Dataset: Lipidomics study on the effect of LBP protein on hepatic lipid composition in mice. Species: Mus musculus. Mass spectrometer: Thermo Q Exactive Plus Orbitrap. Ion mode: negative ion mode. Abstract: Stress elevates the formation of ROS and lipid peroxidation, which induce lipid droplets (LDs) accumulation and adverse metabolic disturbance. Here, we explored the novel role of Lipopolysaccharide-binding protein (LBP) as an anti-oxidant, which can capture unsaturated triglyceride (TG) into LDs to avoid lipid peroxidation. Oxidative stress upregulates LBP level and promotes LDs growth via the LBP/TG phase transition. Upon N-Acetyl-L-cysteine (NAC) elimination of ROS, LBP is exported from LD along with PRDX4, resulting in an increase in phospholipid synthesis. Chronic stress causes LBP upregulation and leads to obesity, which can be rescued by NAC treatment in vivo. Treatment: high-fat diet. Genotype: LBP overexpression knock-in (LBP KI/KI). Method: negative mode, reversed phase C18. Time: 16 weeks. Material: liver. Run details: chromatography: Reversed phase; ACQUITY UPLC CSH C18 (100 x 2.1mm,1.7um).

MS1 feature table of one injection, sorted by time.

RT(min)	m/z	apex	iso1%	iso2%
10.00	456.8582	1.1e5	-	-
10.00	588.8941	1.1e5	-	-
10.00	598.8505	8.6e4	-	-
10.00	442.8912	7.9e4	-	-
10.00	508.8723	7.7e4	-	-
10.00	524.8457	7.2e4	-	-
10.00	510.8779	6.7e4	-	-
10.00	861.5409	6.5e4	-	-
10.00	254.9373	5.7e4	-	-
10.00	325.8600	4.8e4	-	-
10.00	300.8998	4.4e4	-	-
10.00	501.3669	4.3e4	-	-
10.00	458.8772	4.0e4	-	-
10.00	262.8781	3.9e4	-	-
10.02	247.8079	1.2e5	-	-
10.02	203.0583	1.1e5	-	-
10.02	322.9020	1.1e5	-	-
10.02	504.8621	7.6e4	-	-
10.02	388.8715	7.4e4	-	-
10.02	952.4885	6.6e4	-	-
10.02	650.8653	5.5e4	-	-
10.02	390.8896	5.2e4	-	-
10.02	592.8334	5.2e4	-	-
10.02	400.9065	5.0e4	-	-
10.02	556.8771	4.4e4	-	-
10.02	666.8376	4.1e4	-	-
10.02	292.0425	4.0e4	-	-
10.04	1118.4901	1.6e5	-	-
10.04	1027.2461	1.3e5	-	-
10.04	258.9139	1.3e5	-	-
10.04	1026.2481	1.2e5	-	-
10.04	375.8753	4.6e4	-	-
10.07	908.5125	2.8e5	41	-
10.07	836.5127	2.8e5	58	-
10.07	1050.5039	2.5e5	58	-
10.07	976.5010	2.3e5	48	-
10.07	992.4741	2.0e5	-	-
10.07	830.5190	1.9e5	-	-
10.07	904.5024	1.9e5	63	-
10.07	1044.4876	1.6e5	58	-
10.07	924.4843	1.4e5	-	-
10.07	1112.4733	1.4e5	-	-
10.07	774.5394	1.3e5	34	-
10.07	718.5345	1.2e5	-	-
10.07	972.4895	1.2e5	-	-
10.07	920.4877	1.2e5	-	-
10.07	860.4635	1.1e5	-	-
10.07	898.5057	9.7e4	-	-
10.07	238.9298	9.4e4	-	-
10.07	1040.4762	8.0e4	-	-
10.07	894.5422	7.4e4	-	-
10.07	404.8796	7.0e4	-	-
10.07	901.5775	5.9e4	-	-
10.07	334.8950	4.0e4	-	-
10.09	892.5352	1.0e5	-	-
10.09	751.5250	7.8e4	-	-
10.09	346.0155	6.7e4	-	-
10.09	527.3557	5.9e4	-	-
10.09	283.1533	4.8e4	-	-
10.11	1076.5201	3.0e5	-	-
10.11	911.5677	2.6e5	-	-
10.11	306.9353	1.8e5	-	-
10.11	344.1331	9.9e4	-	-
10.11	1061.4693	7.4e4	-	-
10.13	1018.4893	3.2e5	-	-
10.13	930.5136	2.7e5	52	-
10.13	1070.5036	1.9e5	-	-
10.13	986.5417	1.7e5	-	-
10.13	361.1609	9.2e4	-	-
10.16	918.5501	2.9e5	71	-
10.16	239.9010	2.9e5	-	-
10.16	886.4769	2.8e5	37	-
10.16	821.5619	2.5e5	60	-
10.16	991.5038	1.7e5	-	-
10.16	956.5204	1.7e5	-	-
10.16	339.2516	7.2e4	-	-
10.18	805.6625	2.4e5	-	-
10.18	201.3994	2.4e5	-	-
10.18	527.3915	8.2e4	-	-
10.20	928.5865	1.7e5	-	-
10.20	207.0645	6.7e4	-	-
10.23	307.0337	1.4e5	-	-
10.23	228.1584	9.4e4	-	-
10.25	1733.1605	2.5e5	-	-
10.25	221.0227	2.1e5	-	-
10.25	213.9035	2.1e5	-	-
10.25	561.4852	1.6e5	-	-
10.25	298.2449	1.4e5	-	-
10.25	316.2552	1.3e5	-	-
10.25	724.5237	1.3e5	-	-
10.25	343.2464	1.2e5	-	-
10.25	225.1112	1.0e5	-	-
10.25	217.1061	8.6e4	-	-
10.27	938.5480	2.7e5	85	-
10.27	1052.5323	2.3e5	-	-
10.27	1640.1710	2.2e5	90	-
10.27	801.6074	1.7e5	-	-
10.27	969.5704	1.3e5	-	-
10.30	926.5090	2.6e5	42	-
10.30	948.5879	2.0e5	-	-
